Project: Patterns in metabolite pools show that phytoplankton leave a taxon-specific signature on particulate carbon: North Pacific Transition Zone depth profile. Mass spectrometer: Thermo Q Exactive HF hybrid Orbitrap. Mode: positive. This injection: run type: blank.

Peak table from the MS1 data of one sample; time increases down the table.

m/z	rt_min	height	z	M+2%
354.940	17.23	3.1e4	-	-
238.889	17.24	9.5e4	-	-
270.885	17.24	4.6e4	-	-
339.870	17.24	3.4e4	-	-
304.861	17.26	5.9e4	-	-
114.067	17.27	7.6e4	-	-
188.948	17.40	4.4e4	-	-
130.086	17.43	2.1e5	-	-
180.982	17.43	3.9e4	-	-
208.039	17.43	3.2e4	-	-
169.095	17.46	3.5e4	-	-
178.986	17.51	9.8e4	-	-
191.077	17.51	5.8e4	-	-
210.930	17.51	3.6e4	-	-
184.889	17.51	3.3e4	-	-
193.002	17.54	8.8e4	-	-
209.013	17.56	4.1e4	-	-
127.087	17.59	2.3e5	-	-
158.986	17.59	2.3e5	-	-
115.087	17.59	2.1e5	-	-
73.077	17.59	2.1e5	-	-
75.056	17.59	2.1e5	-	-
131.082	17.59	2.0e5	-	-
128.082	17.59	1.9e5	-	-
154.098	17.59	1.8e5	-	-
76.076	17.59	1.6e5	-	-
122.071	17.59	1.6e5	-	-
142.098	17.59	1.6e5	-	-
116.082	17.59	1.6e5	-	-
179.074	17.59	1.5e5	-	-
117.103	17.59	1.5e5	-	-
139.988	17.59	1.4e5	-	-
145.097	17.59	1.3e5	-	-
99.092	17.59	1.2e5	-	-
128.118	17.59	1.2e5	-	-
144.113	17.59	1.2e5	-	-
100.087	17.59	1.0e5	-	-
141.066	17.59	1.0e5	-	-
168.113	17.59	1.0e5	-	-
114.067	17.59	9.9e4	-	-
150.103	17.59	9.7e4	-	-
89.035	17.59	8.8e4	-	-
146.092	17.59	8.5e4	-	-
132.077	17.59	8.3e4	-	-
71.061	17.59	8.2e4	-	-
127.050	17.59	7.8e4	-	-
138.103	17.59	7.8e4	-	-
170.092	17.59	6.8e4	-	-
85.040	17.59	6.8e4	-	-
127.098	17.59	6.2e4	-	-
115.051	17.59	5.7e4	-	-
147.076	17.59	5.7e4	-	-
141.102	17.59	5.7e4	-	-
60.056	17.59	5.5e4	-	-
133.097	17.59	5.3e4	-	-
120.102	17.59	5.1e4	-	-
139.098	17.59	4.5e4	-	-
141.984	17.59	4.4e4	-	-
155.082	17.59	4.3e4	-	-
180.113	17.59	4.1e4	-	-
179.093	17.59	3.8e4	-	-
113.035	17.59	3.8e4	-	-
182.093	17.59	3.6e4	-	-
63.058	17.59	3.5e4	-	-
108.057	17.59	3.3e4	-	-
104.082	17.61	1.8e5	-	-
262.888	17.61	1.5e5	-	-
338.924	17.61	6.6e4	-	-
181.014	17.61	5.6e4	-	-
182.129	17.61	3.6e4	-	-
145.108	17.61	3.4e4	-	-
269.035	17.62	7.5e4	-	-
357.098	17.62	6.8e4	-	-
428.276	17.62	5.7e4	-	-
341.104	17.64	7.1e4	-	-
194.997	17.67	4.2e4	-	-
235.081	17.73	6.2e4	-	-
164.971	17.73	4.7e4	-	-
213.094	17.75	4.7e4	-	-
306.953	17.78	4.9e4	-	-
208.934	17.82	8.5e4	-	-
186.953	17.84	1.1e5	-	-
313.996	17.84	4.6e4	-	-
207.018	17.87	9.6e4	-	-
214.984	17.89	5.4e4	-	-
222.950	17.89	3.3e4	-	-
151.050	18.08	4.0e4	-	-
116.071	18.09	8.6e4	-	-
386.207	18.11	6.8e4	-	-
130.098	18.12	8.9e4	-	-
213.094	18.15	4.8e4	-	-
219.083	18.17	9.9e4	-	-
197.101	18.19	1.8e5	-	-
176.116	18.19	7.8e4	-	-
276.075	18.19	4.2e4	-	-
158.093	18.20	5.6e4	-	-
254.093	18.22	3.9e4	-	-
319.030	18.23	3.1e4	-	-
159.044	18.52	3.6e4	-	-
213.094	18.55	4.5e4	-	-
